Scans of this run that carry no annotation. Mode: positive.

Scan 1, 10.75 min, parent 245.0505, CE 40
> (79.054) 337
> (81.070) 431
> (88.888) 385
> (91.054) 489
> (95.085) 346
> (107.085) 461
> (121.101) 453
> (133.101) 431
> (135.117) 600
> (161.133) 327
> (201.024) 960
> (207.886) 790
> (224.898) 774
> (225.897) 999

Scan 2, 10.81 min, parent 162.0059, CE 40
> (72.937) 331
> (75.945) 337
> (77.933) 310
> (90.947) 282
> (93.956) 286
> (95.049) 481
> (105.034) 748
> (105.070) 383
> (117.980) 999
> (133.028) 856
> (133.975) 501
> (134.060) 332
> (135.044) 616
> (151.986) 490

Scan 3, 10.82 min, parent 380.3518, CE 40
> (81.070) 523
> (89.060) 496
> (95.085) 633
> (109.079) 515
> (133.934) 480
> (151.988) 471
> (185.021) 530
> (195.123) 999
> (303.749) 525

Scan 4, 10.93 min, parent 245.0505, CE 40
> (50.025) 390
> (81.070) 581
> (135.117) 491
> (141.823) 416
> (173.796) 415
> (201.024) 874
> (208.947) 810
> (224.899) 999
> (225.896) 988

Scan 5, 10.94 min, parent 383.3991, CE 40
> (53.969) 519
> (57.070) 540
> (72.937) 999
> (74.011) 589
> (90.948) 961
> (91.054) 662
> (138.984) 719
> (165.000) 991
> (194.875) 595

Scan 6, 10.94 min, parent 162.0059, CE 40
> (79.054) 414
> (93.956) 442
> (95.049) 777
> (105.034) 804
> (106.004) 493
> (107.074) 424
> (116.972) 478
> (117.980) 999
> (133.029) 727
> (133.975) 954
> (134.958) 438
> (134.974) 515
> (135.044) 871
> (140.968) 380

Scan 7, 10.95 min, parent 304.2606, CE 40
> (90.977) 89
> (218.868) 59
> (236.878) 43
> (304.261) 999

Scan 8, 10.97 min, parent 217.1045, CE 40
> (55.054) 28
> (75.087) 26
> (97.101) 78
> (107.085) 25
> (125.096) 74
> (130.122) 33
> (133.972) 21
> (137.937) 25
> (140.916) 23
> (196.943) 39
> (202.963) 35
> (203.127) 29
> (217.105) 999

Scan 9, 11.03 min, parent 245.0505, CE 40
> (62.043) 381
> (69.070) 391
> (79.054) 432
> (117.945) 440
> (201.025) 476
> (224.899) 713
> (225.896) 999

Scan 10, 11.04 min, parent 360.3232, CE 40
> (57.070) 39
> (77.928) 40
> (91.120) 33
> (93.070) 35
> (184.074) 32
> (360.323) 999

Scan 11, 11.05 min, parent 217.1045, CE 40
> (58.945) 24
> (63.978) 23
> (72.937) 27
> (97.101) 39
> (107.085) 36
> (125.096) 80
> (126.050) 25
> (130.122) 38
> (181.028) 24
> (202.964) 44
> (203.128) 48
> (210.859) 25
> (217.105) 999

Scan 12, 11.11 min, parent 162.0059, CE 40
> (72.937) 999
> (134.958) 795

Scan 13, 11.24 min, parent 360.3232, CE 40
> (67.011) 102
> (81.070) 114
> (91.054) 130
> (131.000) 178
> (140.984) 185
> (155.000) 173
> (157.016) 118
> (169.016) 192
> (174.990) 108
> (189.005) 211
> (203.021) 96
> (223.026) 110
> (229.036) 160
> (360.323) 999

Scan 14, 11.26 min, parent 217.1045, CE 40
> (55.054) 52
> (83.085) 37
> (97.101) 94
> (117.130) 32
> (125.096) 103
> (130.007) 26
> (160.917) 34
> (202.964) 41
> (203.129) 74
> (217.104) 999

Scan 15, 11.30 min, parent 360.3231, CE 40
> (71.939) 63
> (74.939) 67
> (93.070) 63
> (101.132) 65
> (112.045) 69
> (186.172) 71
> (254.187) 82
> (360.323) 999

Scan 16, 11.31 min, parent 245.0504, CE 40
> (52.043) 345
> (52.977) 389
> (87.882) 369
> (90.948) 405
> (103.054) 354
> (105.070) 376
> (171.014) 430
> (208.947) 514
> (225.896) 999

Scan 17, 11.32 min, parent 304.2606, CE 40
> (118.982) 51
> (169.950) 53
> (218.868) 132
> (265.223) 52
> (304.261) 999

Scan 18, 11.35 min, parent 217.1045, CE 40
> (55.054) 39
> (97.101) 62
> (107.085) 41
> (125.096) 95
> (202.964) 41
> (212.835) 27
> (217.105) 999

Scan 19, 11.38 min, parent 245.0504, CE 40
> (57.034) 677
> (79.054) 762
> (161.008) 731
> (171.014) 734
> (201.025) 860
> (224.899) 999
> (225.897) 931

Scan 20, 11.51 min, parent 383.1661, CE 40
> (55.935) 103
> (67.054) 105
> (72.937) 218
> (90.948) 174
> (91.054) 177
> (108.958) 127
> (165.000) 270
> (180.994) 113
> (183.983) 95
> (184.990) 117
> (192.994) 121
> (327.724) 112
> (381.150) 125
> (383.167) 999

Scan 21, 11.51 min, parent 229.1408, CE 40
> (76.943) 40
> (84.960) 83
> (95.086) 50
> (98.120) 45
> (119.085) 49
> (173.132) 51
> (187.026) 86
> (203.022) 47
> (209.924) 69
> (229.141) 999

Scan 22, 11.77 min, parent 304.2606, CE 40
> (50.930) 75
> (96.060) 91
> (228.823) 92
> (262.897) 118
> (304.260) 999

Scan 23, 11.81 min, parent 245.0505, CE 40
> (55.996) 464
> (93.070) 657
> (103.969) 529
> (133.101) 642
> (201.025) 846
> (207.886) 602
> (208.944) 802
> (224.898) 702
> (225.897) 999
> (231.035) 840

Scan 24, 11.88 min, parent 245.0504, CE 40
> (67.054) 614
> (70.076) 523
> (95.085) 627
> (102.853) 509
> (171.014) 654
> (201.025) 809
> (208.943) 798
> (225.897) 976
> (231.034) 999

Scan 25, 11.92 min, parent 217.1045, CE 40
> (51.940) 27
> (55.054) 40
> (77.036) 28
> (81.070) 31
> (84.960) 37
> (97.101) 54
> (105.070) 29
> (107.085) 36
> (112.081) 26
> (125.096) 72
> (192.909) 25
> (202.964) 47
> (203.128) 49
> (217.105) 999

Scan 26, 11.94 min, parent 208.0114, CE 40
> (73.065) 241
> (81.070) 123
> (116.968) 999
> (118.017) 98

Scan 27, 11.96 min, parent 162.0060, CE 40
> (58.943) 719
> (98.999) 803
> (117.980) 897
> (135.044) 999

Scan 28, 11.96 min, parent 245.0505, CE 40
> (52.914) 328
> (55.950) 422
> (69.070) 321
> (93.070) 367
> (117.946) 378
> (171.014) 876
> (173.215) 387
> (201.024) 583
> (207.885) 650
> (208.942) 565
> (224.899) 905
> (225.897) 999
> (231.034) 676

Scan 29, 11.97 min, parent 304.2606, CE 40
> (90.977) 89
> (91.900) 57
> (218.868) 130
> (304.260) 999

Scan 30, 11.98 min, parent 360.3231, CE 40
> (102.855) 101
> (104.078) 91
> (138.085) 83
> (297.183) 114
> (360.323) 999

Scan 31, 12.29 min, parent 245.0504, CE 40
> (58.004) 578
> (67.054) 630
> (71.040) 498
> (103.019) 536
> (116.118) 520
> (139.890) 658
> (165.142) 599
> (201.024) 614
> (206.888) 628
> (208.943) 665
> (211.147) 562
> (225.896) 999
> (231.034) 707

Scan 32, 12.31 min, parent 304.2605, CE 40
> (70.072) 74
> (87.064) 69
> (215.108) 80
> (291.852) 88
> (304.260) 999

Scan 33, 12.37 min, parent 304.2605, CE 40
> (183.897) 142
> (218.868) 148
> (229.178) 131
> (304.260) 999

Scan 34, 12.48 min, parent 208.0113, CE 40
> (73.065) 167
> (91.973) 113
> (116.968) 999

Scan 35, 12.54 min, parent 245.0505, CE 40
> (81.070) 409
> (86.032) 410
> (95.085) 494
> (105.902) 384
> (120.940) 383
> (151.090) 417
> (156.839) 381
> (171.014) 582
> (175.148) 442
> (201.025) 463
> (207.885) 428
> (224.899) 520
> (225.896) 999

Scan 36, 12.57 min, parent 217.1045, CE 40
> (53.037) 20
> (69.070) 19
> (79.054) 29
> (84.959) 29
> (97.101) 56
> (125.096) 50
> (132.949) 19
> (136.143) 20
> (144.022) 19
> (172.148) 20
> (202.963) 32
> (203.005) 20
> (203.128) 50
> (217.104) 999

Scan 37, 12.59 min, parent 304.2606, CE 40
> (90.976) 36
> (214.873) 31
> (218.868) 35
> (304.260) 999

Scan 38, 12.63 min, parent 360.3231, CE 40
> (237.079) 85
> (290.298) 73
> (349.981) 70
> (360.323) 999

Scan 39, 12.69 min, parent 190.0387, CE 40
> (72.958) 39
> (75.044) 34
> (84.960) 36
> (90.969) 30
> (99.969) 33
> (102.956) 35
> (108.979) 43
> (116.972) 41
> (117.980) 999
> (118.988) 188
> (134.011) 382
> (135.990) 82
> (162.006) 646
> (180.016) 398

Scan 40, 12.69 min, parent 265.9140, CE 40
> (55.054) 608
> (57.935) 999
> (67.054) 989
> (69.070) 896
> (81.070) 677
> (83.085) 826
> (88.952) 558
> (93.070) 465
> (109.101) 672
> (111.117) 355
> (115.967) 367
> (122.071) 416
> (247.241) 449
> (253.865) 870

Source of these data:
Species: Homo sapiens
Mass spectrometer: Thermo Q Exactive HF-X Orbitrap
Treatment: beta-glucan
Method: reversed phase C18, positive mode
Material: monocytes (cultured cells)
Sample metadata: sample source: Cultured cells; chromatography: Reversed phase; ACQUITY UPLC BEH C18 (100 x 2.1mm,1.7um)
Project: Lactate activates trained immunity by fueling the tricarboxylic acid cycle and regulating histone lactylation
